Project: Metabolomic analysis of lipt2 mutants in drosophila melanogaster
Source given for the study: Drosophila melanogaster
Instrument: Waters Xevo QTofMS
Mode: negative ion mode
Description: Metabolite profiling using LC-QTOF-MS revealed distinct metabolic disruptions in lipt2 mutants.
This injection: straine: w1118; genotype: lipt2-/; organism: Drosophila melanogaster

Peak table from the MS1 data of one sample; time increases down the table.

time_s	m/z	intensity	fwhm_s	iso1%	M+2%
218	115.024	5.1e0	8	-	-
218	156.102	3.0e0	6	-	-
220	365.052	1.2e1	8	-	-
220	183.009	5.2e0	7	-	-
220	259.019	5.1e0	8	-	-
220	176.828	3.0e0	5	-	-
220	103.038	2.0e0	11	-	-
222	119.035	1.7e1	3	-	-
222	219.048	1.1e1	13	-	-
222	199.803	7.1e0	9	-	-
222	157.994	1.9e1	25	-	-
222	305.046	1.1e1	5	-	-
223	110.901	1.8e1	12	-	-
223	128.961	1.1e1	6	-	-
223	144.972	8.1e0	7	-	-
225	268.077	2.2e1	7	-	-
225	96.970	1.6e1	10	-	-
225	114.061	7.1e0	5	-	-
225	172.831	1.4e1	11	-	-
225	174.821	7.1e0	4	-	-
226	108.901	2.6e1	11	-	-
226	136.893	5.1e0	6	-	-
226	227.002	3.0e0	6	-	-
227	170.836	2.2e1	8	-	-
227	146.043	1.2e1	6	-	-
227	119.036	2.7e1	15	-	-
227	118.972	6.1e0	5	-	-
227	204.091	5.1e0	7	-	-
227	170.081	3.2e0	7	-	-
228	134.942	1.6e1	10	-	-
228	240.966	8.1e0	6	-	-
228	142.022	7.3e0	6	-	-
228	61.986	7.3e0	6	-	-
228	174.828	7.1e0	6	-	-
229	116.927	1.0e1	9	-	-
229	201.025	9.1e0	5	-	-
229	201.807	3.0e0	7	-	-
230	132.948	2.9e1	26	-	-
231	92.930	9.1e0	18	-	-
232	202.096	2.2e1	6	-	-
